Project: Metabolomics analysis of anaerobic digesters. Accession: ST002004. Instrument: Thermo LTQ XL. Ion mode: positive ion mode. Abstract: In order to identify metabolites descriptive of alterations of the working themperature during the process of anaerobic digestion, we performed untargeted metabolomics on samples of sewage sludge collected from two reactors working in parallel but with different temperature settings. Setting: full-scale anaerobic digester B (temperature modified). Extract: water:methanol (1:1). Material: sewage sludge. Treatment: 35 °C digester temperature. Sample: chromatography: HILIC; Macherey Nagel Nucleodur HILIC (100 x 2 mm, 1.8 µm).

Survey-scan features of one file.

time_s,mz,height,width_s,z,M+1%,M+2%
306,88.075,2.8e5,13,-,-,-
306,286.122,9.7e3,22,-,-,-
306,333.263,9.6e3,8,-,-,-
308,177.032,3.5e4,60,-,-,-
308,251.069,1.3e4,54,-,-,-
308,371.298,9.4e3,39,-,-,-
308,144.982,3.9e5,6,-,-,-
308,387.242,8.6e3,39,-,-,-
310,145.097,1.4e4,46,-,-,-
311,60.044,3.8e5,8,-,-,-
311,164.110,2.9e5,6,-,-,-
311,105.042,1.8e4,24,-,-,-
311,113.071,1.1e4,7,-,-,-
311,184.928,1.0e4,19,-,-,-
312,258.242,2.7e4,120,-,-,-
313,144.982,4.0e5,7,-,-,-
313,112.050,1.9e5,6,-,-,-
313,302.305,2.3e4,64,-,-,-
314,59.060,3.8e5,7,-,-,-
314,386.238,3.4e4,47,-,-,-
314,114.091,1.4e4,13,-,-,-
314,325.072,1.1e4,15,-,-,-
316,424.363,8.3e3,54,-,-,-
317,112.050,3.1e5,4,-,-,-
317,307.036,9.3e3,54,-,-,-
318,199.180,1.3e4,12,-,-,-
318,372.347,1.2e4,34,-,-,-
318,141.032,8.2e3,23,-,-,-
319,164.110,3.4e5,7,-,-,-
319,83.060,2.9e4,29,-,-,-
319,145.985,8.9e3,10,-,-,-
319,60.044,3.6e5,11,-,-,-
319,81.987,5.7e4,42,-,-,-
319,404.249,2.2e4,33,-,-,-
319,200.902,1.5e4,62,-,-,-
319,526.430,1.2e4,54,-,-,-
319,112.895,1.1e4,26,-,-,-
319,288.116,1.1e4,7,-,-,-
320,103.955,1.1e4,8,-,-,-
320,81.044,9.1e3,29,-,-,-
321,181.028,1.5e4,8,-,-,-
321,165.113,1.4e4,23,-,-,-
321,114.091,1.4e4,24,-,-,-
321,326.068,1.3e4,4,-,-,-
321,455.349,1.3e4,40,-,-,-
322,96.921,1.0e4,38,-,-,-
322,408.332,9.1e3,21,-,-,-
322,149.022,8.4e3,28,-,-,-
322,397.294,8.3e3,14,-,-,-
323,286.105,1.1e4,21,-,-,-
323,105.953,8.3e3,17,-,-,-
324,152.056,1.7e5,5,-,-,-
324,274.267,3.9e4,11,-,-,-
325,274.259,1.4e4,16,-,-,-
325,286.107,1.4e4,21,-,-,-
325,325.072,1.3e4,6,-,-,-
325,452.395,8.6e3,12,-,-,-
326,432.280,5.9e4,30,-,-,-
326,453.209,1.5e4,18,-,-,-
327,104.992,1.3e4,10,-,-,-
328,111.066,3.4e4,54,-,-,-
328,370.295,3.1e4,175,-,-,-
329,146.980,1.7e5,32,-,-,-
329,433.283,1.3e4,39,-,-,-
329,294.154,1.1e4,16,-,-,-
329,103.955,1.6e4,19,-,-,-
329,223.038,8.6e3,11,-,-,-
330,112.895,2.0e4,10,-,-,-
330,65.019,1.2e4,35,-,-,-
330,275.271,1.1e4,16,-,-,-
330,198.922,9.5e3,41,-,-,-
330,300.965,9.3e3,26,-,-,-
331,146.980,1.8e5,20,-,-,-
331,105.042,2.8e4,7,-,-,-
331,274.284,1.6e4,9,-,-,-
331,179.972,1.3e4,15,-,-,-
331,120.966,1.3e4,7,-,-,-
331,168.933,9.9e3,49,-,-,-
331,60.063,8.6e3,28,-,-,-
332,69.044,1.3e5,67,-,-,-
332,288.117,1.2e4,15,-,-,-
332,274.405,9.0e3,40,-,-,-
333,275.283,9.0e3,9,-,-,-
334,279.159,8.7e3,9,-,-,-
335,113.053,1.3e4,22,-,-,-
336,287.117,1.1e5,67,-,-,-
336,274.208,9.9e3,25,-,-,-
336,391.284,8.3e3,8,-,-,-
337,288.110,6.3e4,76,-,-,-
337,274.286,1.9e4,22,-,-,-
338,140.001,2.2e4,38,-,-,-
338,286.120,1.7e4,34,-,-,-
338,124.087,9.2e3,11,-,-,-
338,59.059,8.9e3,43,-,-,-
339,513.203,1.3e4,21,-,-,-
339,113.070,1.3e4,32,-,-,-
339,469.338,8.2e3,23,-,-,-
340,229.101,1.8e4,25,-,-,-
340,274.296,1.1e4,7,-,-,-
341,80.993,1.6e4,7,-,-,-
341,268.098,1.1e4,8,-,-,-
342,274.291,8.7e3,24,-,-,-
342,276.277,8.5e3,12,-,-,-
343,228.098,2.5e5,30,-,-,-
343,88.075,2.0e5,17,1,3,-
343,274.268,4.1e4,7,-,-,-
343,152.959,1.7e4,21,-,-,-
343,166.974,1.5e4,17,-,-,-
344,103.955,1.8e4,26,-,-,-
344,325.072,1.6e4,10,-,-,-
344,553.209,1.3e4,26,-,-,-
344,288.117,1.2e4,14,-,-,-
344,114.892,8.2e3,5,-,-,-
345,233.914,3.0e4,37,-,-,-
345,235.913,2.6e4,39,-,-,-
346,182.948,2.0e4,22,-,-,-
347,266.053,2.6e4,15,-,-,-
347,105.042,1.8e4,19,-,-,-
347,114.091,1.6e4,23,-,-,-
347,277.960,1.3e4,43,-,-,-
348,430.264,2.3e4,38,-,-,-
348,274.267,2.2e4,8,-,-,-
348,149.022,1.2e4,19,-,-,-
348,104.992,3.0e4,14,-,-,-
348,162.946,1.9e4,15,-,-,-
348,200.023,1.4e4,10,-,-,-
349,268.097,2.1e4,18,-,-,-
349,274.260,9.0e3,6,-,-,-
350,181.028,2.3e4,33,-,-,-
351,268.104,3.2e5,35,1,9,-
351,60.044,3.2e5,16,1,2,-
351,306.060,5.5e4,29,-,-,-
351,120.966,2.1e4,10,-,-,-
351,590.425,1.2e4,18,-,-,-
351,279.159,9.6e3,8,-,-,-
351,198.922,9.1e3,23,-,-,-
352,455.188,1.3e4,23,-,-,-
353,453.361,1.3e4,15,-,-,-
354,318.300,1.5e5,25,1,15,-
354,451.194,8.5e3,22,-,-,-
356,254.175,3.5e4,25,1,17,-
356,260.933,2.6e4,10,-,-,-
356,448.275,1.9e4,19,-,-,-
356,105.042,1.7e4,14,-,-,-
357,118.086,2.6e4,8,-,-,-
357,475.345,9.7e3,12,-,-,-
357,475.307,1.6e4,10,-,-,-
357,190.012,1.3e4,35,-,-,-
357,371.052,1.1e4,26,-,-,-
357,394.352,1.0e4,33,-,-,-
358,325.073,1.1e4,18,-,-,-
358,503.376,1.1e4,29,-,-,-
359,511.395,7.3e4,22,1,30,-
359,290.086,1.5e4,25,-,-,-
360,498.400,1.8e4,12,1,34,-
360,267.172,8.2e3,25,-,-,-
361,455.349,4.8e4,21,-,-,-
361,459.350,1.4e4,37,-,-,-
362,476.306,7.7e4,18,-,-,-
362,112.895,2.0e4,21,-,-,-
362,475.292,8.8e3,14,-,-,-
362,282.048,8.7e3,33,-,-,-
363,244.092,5.3e4,33,-,-,-
363,112.895,2.8e4,19,-,-,-
363,481.261,1.0e4,20,-,-,-
363,205.874,8.9e3,38,-,-,-
364,113.071,1.0e4,28,-,-,-
365,326.378,5.0e4,10,1,21,-
365,475.339,2.7e4,15,-,-,-
365,497.234,2.6e4,20,-,-,-
365,477.309,1.7e4,19,-,-,-
365,475.343,1.2e4,8,-,-,-
366,60.044,2.5e5,3,-,-,-
366,363.141,2.1e4,25,-,-,-
366,507.328,1.1e4,14,-,-,-
366,104.992,6.0e4,6,-,-,-
366,120.966,2.2e4,33,-,-,-
366,381.152,1.9e4,29,-,-,-
366,96.921,1.8e4,24,-,-,-
366,279.159,9.5e3,28,-,-,-
367,546.399,2.1e4,58,-,-,-
367,475.315,1.8e4,5,-,-,-
367,438.378,9.8e3,25,-,-,-
368,101.071,2.2e5,19,-,-,-
368,286.310,3.1e4,6,-,-,-
369,360.222,3.7e4,25,-,-,-
369,523.302,1.3e4,28,-,-,-
370,60.044,2.9e5,6,1,2,-
370,342.212,6.3e4,34,1,18,-
370,171.149,5.7e4,22,-,-,-
370,111.066,2.1e4,20,-,-,-
370,124.086,1.7e4,51,-,-,-
370,362.326,1.2e4,20,-,-,-
370,495.219,9.7e3,40,-,-,-
371,88.075,8.7e4,16,-,-,-
372,176.139,1.7e4,17,-,-,-
373,79.989,3.2e5,6,-,-,-
373,332.331,2.0e4,7,-,-,-
373,143.081,8.2e3,15,-,-,-
374,60.044,3.0e5,5,-,-,-
